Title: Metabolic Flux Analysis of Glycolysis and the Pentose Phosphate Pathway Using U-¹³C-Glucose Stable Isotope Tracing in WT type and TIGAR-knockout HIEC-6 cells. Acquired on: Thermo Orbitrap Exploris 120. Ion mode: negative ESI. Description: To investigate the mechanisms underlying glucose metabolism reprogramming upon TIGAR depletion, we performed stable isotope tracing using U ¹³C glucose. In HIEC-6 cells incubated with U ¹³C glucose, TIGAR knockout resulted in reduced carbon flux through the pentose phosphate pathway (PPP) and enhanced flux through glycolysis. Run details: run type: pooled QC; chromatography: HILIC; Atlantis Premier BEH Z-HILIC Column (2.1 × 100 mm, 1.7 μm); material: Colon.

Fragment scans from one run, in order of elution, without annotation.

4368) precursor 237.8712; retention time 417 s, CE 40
59.0139=38
60.0173=10
61.0183=5
116.9286=57
117.9287=64
159.8939=7
201.0715=50
202.0788=100
203.0868=98
237.8710=37

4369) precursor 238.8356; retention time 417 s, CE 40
59.0139=43
74.9909=4
115.9211=9
116.9289=40
117.9284=4
118.9276=13
135.9659=5
142.9258=7
160.8930=4
194.9068=10
201.0717=49
202.0788=100
203.0872=100
223.0288=50
238.8365=19

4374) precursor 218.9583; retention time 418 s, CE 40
100.9337=5
115.9559=5
116.9291=14
117.9283=4
118.9271=5
159.9455=10
162.9165=30
174.9695=6
177.9034=12
178.9108=14
200.9330=6
201.0720=46
201.8509=28
202.0788=97
203.0869=100

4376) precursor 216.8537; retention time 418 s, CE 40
59.0139=24
99.9260=5
116.9286=76
174.9925=7
199.8512=100
201.0715=10
202.0788=25
203.0872=24
216.8539=72

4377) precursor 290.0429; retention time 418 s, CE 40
59.0141=11
201.0714=46
202.0788=96
203.0871=100
273.0157=6

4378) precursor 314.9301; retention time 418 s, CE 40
116.9285=59
194.9053=4
201.0714=45
202.0788=100
202.1028=5
203.0868=96

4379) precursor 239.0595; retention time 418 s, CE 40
59.0139=47
74.9911=5
91.0220=7
99.9262=4
115.9209=10
116.9286=43
117.9293=9
118.9261=17
160.8938=5
194.9064=14
201.0716=53
202.0788=100
203.0868=96
223.0286=60

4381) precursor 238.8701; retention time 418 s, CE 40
59.0139=43
115.9210=12
116.9288=39
117.9291=6
118.9267=16
142.9255=5
160.8927=6
194.9069=13
201.0715=45
202.0788=98
203.0869=100
223.0288=47
238.8709=43

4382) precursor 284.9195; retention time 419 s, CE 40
116.9286=50
201.0711=47
202.0788=100
203.0872=95

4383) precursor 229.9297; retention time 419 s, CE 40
201.0718=59
202.0788=97
202.1027=5
203.0867=100

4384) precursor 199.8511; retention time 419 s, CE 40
53.4390=11
56.4443=11
57.4774=10
71.6392=10
83.8970=10
99.9263=28
199.8512=100

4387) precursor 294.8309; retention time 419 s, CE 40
116.9287=34
176.8964=11
194.9060=10
201.0716=42
202.0788=82
203.0870=79
259.8174=23
276.8206=100
294.8313=28

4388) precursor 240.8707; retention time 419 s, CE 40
59.0141=12
162.8929=7
201.0714=51
202.0788=100
203.0869=87
225.0271=6
240.8707=45

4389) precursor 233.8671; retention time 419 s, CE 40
99.9261=4
159.8678=10
189.8789=16
201.0715=52
202.0788=100
203.0871=100

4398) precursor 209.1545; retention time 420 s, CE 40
201.0713=53
202.0788=99
203.0871=100
209.1548=8

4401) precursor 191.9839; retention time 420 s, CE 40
59.0138=100
66.8997=5
132.9707=15
176.9617=11

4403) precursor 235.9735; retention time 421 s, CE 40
59.0139=60
60.0172=5
116.9287=100
162.9161=5
201.0714=14
202.0788=27
203.0870=29

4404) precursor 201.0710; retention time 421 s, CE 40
59.0139=100
78.9595=13
99.9265=5
157.0357=4
201.0717=90

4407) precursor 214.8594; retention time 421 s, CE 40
78.9593=6
114.9342=10
116.9286=8
197.8565=23
201.0712=46
202.0788=90
203.0870=100
214.8597=17

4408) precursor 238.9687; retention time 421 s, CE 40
59.0139=26
115.9208=8
116.9288=20
118.9258=10
194.9065=7
201.0715=50
202.0788=97
203.0870=100
223.0284=36

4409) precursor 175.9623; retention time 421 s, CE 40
59.0139=100
87.9823=48
122.1873=37
131.9733=43

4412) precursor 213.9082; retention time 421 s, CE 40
78.9591=29
169.9187=5
201.0715=52
202.0788=100
203.0872=100
213.9081=4

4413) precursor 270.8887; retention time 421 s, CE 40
114.9344=21
201.0714=55
202.0788=99
203.0870=100
270.8901=5

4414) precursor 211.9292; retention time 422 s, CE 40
59.0141=9
108.9265=6
152.9165=7
167.9273=11
169.9088=4
185.9405=8
187.9194=5
201.0716=48
202.0788=95
203.0873=100

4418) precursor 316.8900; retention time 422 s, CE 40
59.0141=6
116.9287=46
194.9070=11
201.0716=50
202.0788=100
203.0871=100
229.1602=4

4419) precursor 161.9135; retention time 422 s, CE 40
66.0099=6
69.0048=5
115.9208=100
120.0320=8
161.9143=15

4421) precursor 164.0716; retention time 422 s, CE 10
67.6488=19
164.0721=100

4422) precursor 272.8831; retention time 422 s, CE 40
116.9286=100
201.0714=5
202.0788=11
203.0872=10
272.8833=25

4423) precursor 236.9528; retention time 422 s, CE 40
59.0139=54
60.0172=5
116.9287=100
201.0715=7
202.0788=14
203.0871=15

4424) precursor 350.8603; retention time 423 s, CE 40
116.9287=61
201.0717=52
202.0788=98
203.0868=100

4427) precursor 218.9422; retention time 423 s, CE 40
59.0140=7
100.9341=9
115.9556=10
116.9287=11
118.9271=5
144.9064=6
159.9459=10
162.9161=35
174.9680=6
177.9037=8
178.9108=14
200.9315=7
201.0714=46
201.8498=18
202.0788=100
203.0869=85
218.9421=21

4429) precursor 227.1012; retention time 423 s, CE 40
59.0141=4
145.0984=100
201.0716=34
202.0788=69
203.0871=71

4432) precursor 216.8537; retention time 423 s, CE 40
59.0139=30
116.9287=76
174.9928=9
199.8512=100
201.0716=16
202.0788=36
203.0869=33
216.8540=71

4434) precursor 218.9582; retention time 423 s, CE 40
59.0138=7
100.9341=10
115.9557=10
116.9292=11
144.9060=6
159.9459=7
162.9162=34
174.9687=7
177.9036=8
178.9118=13
200.9332=7
201.0716=43
201.8500=14
202.0788=92
203.0870=100

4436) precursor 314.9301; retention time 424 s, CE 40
116.9288=100
194.9069=8
201.0717=43
202.0788=93
203.0871=97
222.8834=5
314.9306=6

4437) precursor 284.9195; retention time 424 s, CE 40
116.9286=100
201.0712=40
202.0788=97
203.0869=100

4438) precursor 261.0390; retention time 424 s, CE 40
59.0139=20
201.0715=52
202.0788=98
203.0869=100

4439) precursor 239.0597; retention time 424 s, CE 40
59.0139=45
74.9909=6
91.0221=6
115.9209=11
116.9285=65
117.9292=10
118.9259=17
142.9251=6
160.8927=7
176.8964=6
194.9059=25
201.0712=51
202.0788=96
203.0869=100
223.0284=68

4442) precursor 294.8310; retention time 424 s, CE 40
116.9290=8
201.0716=48
202.0788=100
203.0871=94
276.8205=18
294.8332=5

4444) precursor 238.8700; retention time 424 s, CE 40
59.0139=39
74.9911=7
91.0223=5
115.9213=10
116.9288=63
117.9291=7
118.9256=19
142.9251=7
160.8932=9
176.8958=5
194.9057=34
201.0714=51
202.0788=100
203.0868=94
223.0284=59
238.8710=44

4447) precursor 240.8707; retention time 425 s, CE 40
59.0141=13
162.8939=9
197.1563=5
201.0717=42
202.0788=100
203.0494=4
203.0869=95
225.0251=8
240.8712=59

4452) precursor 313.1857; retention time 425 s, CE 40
114.9348=4
145.0983=100
201.0709=26
202.0788=59
203.0868=57
313.1855=11

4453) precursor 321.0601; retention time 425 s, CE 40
59.0139=28
116.9496=5
148.9388=5
201.0715=49
202.0788=100
203.0871=95
217.0495=7
238.8363=10
261.0387=8

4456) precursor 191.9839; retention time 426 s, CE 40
59.0139=100
101.9388=6
132.9711=24
174.9009=12
176.9608=13

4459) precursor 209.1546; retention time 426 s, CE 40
201.0714=49
202.0788=99
203.0867=100
209.1541=26

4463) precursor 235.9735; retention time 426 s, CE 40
59.0140=33
60.0174=8
61.0183=7
116.9288=74
117.9289=100
159.8947=7
163.9168=6
194.9065=9
201.0712=52
202.0788=83
203.0874=85

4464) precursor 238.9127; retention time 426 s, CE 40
59.0139=48
91.0222=5
115.9212=12
116.9288=65
117.9292=9
118.9257=21
142.9255=8
149.0102=4
160.8934=6
176.8962=7
194.9061=25
201.0716=51
202.0788=100
203.0874=92
223.0284=60
238.9130=7

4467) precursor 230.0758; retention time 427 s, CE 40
61.9884=100
201.0713=34
202.0788=77
203.0866=72

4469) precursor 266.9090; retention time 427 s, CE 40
201.0715=48
202.0788=100
203.0870=94
222.8832=21
238.8781=18
248.8983=8
266.9100=11

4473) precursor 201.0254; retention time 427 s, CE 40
59.0140=33
135.1452=7
145.0982=100
165.9767=8

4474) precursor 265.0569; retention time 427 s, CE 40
78.9592=21
96.9605=32
96.9698=60
145.0980=9
201.0715=48
202.0788=100
203.0867=98
265.0597=5
